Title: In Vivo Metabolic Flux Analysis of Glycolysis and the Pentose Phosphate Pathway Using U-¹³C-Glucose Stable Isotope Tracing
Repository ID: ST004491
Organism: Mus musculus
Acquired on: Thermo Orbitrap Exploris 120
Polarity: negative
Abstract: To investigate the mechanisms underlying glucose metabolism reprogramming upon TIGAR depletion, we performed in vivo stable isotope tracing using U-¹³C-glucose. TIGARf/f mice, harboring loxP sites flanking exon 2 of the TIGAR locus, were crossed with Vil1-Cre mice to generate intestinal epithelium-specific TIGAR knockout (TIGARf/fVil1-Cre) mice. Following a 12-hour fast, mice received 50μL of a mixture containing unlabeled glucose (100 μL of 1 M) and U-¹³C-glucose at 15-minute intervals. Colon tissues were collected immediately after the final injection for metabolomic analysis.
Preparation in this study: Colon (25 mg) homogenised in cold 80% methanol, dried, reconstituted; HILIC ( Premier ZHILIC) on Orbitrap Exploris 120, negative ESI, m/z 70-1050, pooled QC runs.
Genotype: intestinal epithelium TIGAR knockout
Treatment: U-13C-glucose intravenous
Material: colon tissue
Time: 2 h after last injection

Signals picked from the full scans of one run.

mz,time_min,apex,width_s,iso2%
135.895,8.79,3.7e5,10,-
168.989,8.82,1.1e6,2,-
316.890,8.83,2.5e5,105,-
114.949,8.84,2.6e5,29,-
117.929,8.84,1.7e6,10,-
168.989,8.85,1.2e6,1,-
159.939,8.85,2.6e5,1,-
168.989,8.86,1.2e6,5,-
89.024,8.86,3.2e5,4,-
114.934,8.86,7.9e5,6,-
118.927,8.87,4.3e5,1,-
154.947,8.90,2.9e5,37,-
234.820,8.92,1.2e6,18,-
136.892,8.92,9.3e5,2,-
135.895,8.92,4.0e5,5,-
161.914,8.92,3.0e5,12,-
168.989,8.93,1.2e6,1,-
98.949,8.93,3.3e5,18,-
238.836,8.93,3.0e5,82,-
199.851,8.94,7.3e5,14,-
235.974,8.94,1.6e6,4,-
168.989,8.96,1.2e6,5,-
117.929,8.96,1.6e6,3,-
141.017,8.97,3.0e5,20,-
114.934,8.97,8.1e5,12,-
136.892,8.99,8.9e5,3,-
136.892,9.00,9.0e5,4,-
112.052,9.00,7.5e5,23,-
161.914,9.01,3.2e5,6,-
209.823,9.03,2.4e5,21,-
168.989,9.04,1.3e6,2,-
161.914,9.05,3.6e5,8,-
135.895,9.05,3.8e5,16,-
317.779,9.07,8.2e5,45,-
399.701,9.07,4.1e5,37,-
309.748,9.07,2.5e5,47,-
265.148,9.07,4.5e5,80,-
99.926,9.07,3.6e5,30,-
318.778,9.07,2.5e5,43,-
202.079,9.08,4.4e5,57,-
168.989,9.08,1.2e6,2,-
118.927,9.09,4.3e5,4,-
157.123,9.09,2.7e5,10,-
235.820,9.10,3.3e5,47,-
168.989,9.10,1.3e6,1,-
316.779,9.12,2.4e6,47,-
416.704,9.12,4.0e5,37,-
117.929,9.13,1.8e6,11,-
234.820,9.13,1.4e6,12,-
118.927,9.13,4.1e5,2,-
154.947,9.13,3.0e5,7,-
114.949,9.13,2.7e5,23,-
157.123,9.14,3.1e5,3,-
199.851,9.15,7.9e5,26,-
118.927,9.15,4.6e5,1,-
314.785,9.15,4.0e5,43,-
168.989,9.16,1.3e6,4,-
283.264,9.17,7.3e5,92,-
89.024,9.17,2.9e5,11,-
299.776,9.17,2.9e5,45,-
157.123,9.18,2.9e5,2,-
159.939,9.18,2.8e5,20,-
337.311,9.20,2.9e5,47,-
168.989,9.20,1.3e6,4,-
159.939,9.20,2.8e5,4,-
238.913,9.21,3.3e5,49,-
99.926,9.23,3.6e5,5,-
157.123,9.23,2.7e5,3,-
118.927,9.23,4.5e5,4,-
223.028,9.23,3.1e5,55,-
338.761,9.24,4.1e5,45,-
114.934,9.24,8.1e5,6,-
160.936,9.24,3.7e5,30,-
141.017,9.24,2.8e5,1,-
281.249,9.25,8.6e5,57,-
236.817,9.25,4.5e5,47,-
168.989,9.26,1.2e6,2,-
118.927,9.26,4.6e5,4,-
136.892,9.28,8.6e5,9,-
255.233,9.29,2.2e6,71,-
168.989,9.29,1.3e6,2,-
112.052,9.29,6.5e5,2,-
141.017,9.29,2.9e5,3,-
135.895,9.30,3.1e5,14,-
99.926,9.30,3.1e5,3,-
136.892,9.31,8.8e5,8,-
112.052,9.31,7.0e5,4,-
154.947,9.31,3.2e5,8,-
117.929,9.31,1.7e6,2,-
159.939,9.31,3.1e5,13,-
235.974,9.33,1.5e6,28,-
168.989,9.33,1.3e6,1,-
117.929,9.35,1.8e6,2,-
234.820,9.35,1.2e6,12,-
118.927,9.36,4.6e5,1,-
154.947,9.36,3.2e5,8,-
157.123,9.36,3.0e5,8,-
114.934,9.38,7.5e5,1,-
168.989,9.39,1.2e6,3,-
117.929,9.39,1.7e6,2,-
441.203,9.39,4.5e5,69,-
168.989,9.41,1.3e6,3,-
99.926,9.41,3.6e5,6,-
117.929,9.42,1.7e6,5,-
396.218,9.42,2.5e5,51,-
134.895,9.43,2.4e6,2,-
234.976,9.44,1.4e6,37,-
256.846,9.44,2.7e5,44,-
256.236,9.44,4.4e5,54,-
161.914,9.44,3.6e5,18,-
384.971,9.45,1.0e6,92,-
217.854,9.45,2.3e6,4,-
141.017,9.46,2.9e5,6,-
199.851,9.47,6.7e5,6,-
159.939,9.47,2.9e5,2,-
168.989,9.48,1.2e6,3,-
141.017,9.48,3.0e5,2,-
154.947,9.50,3.0e5,2,-
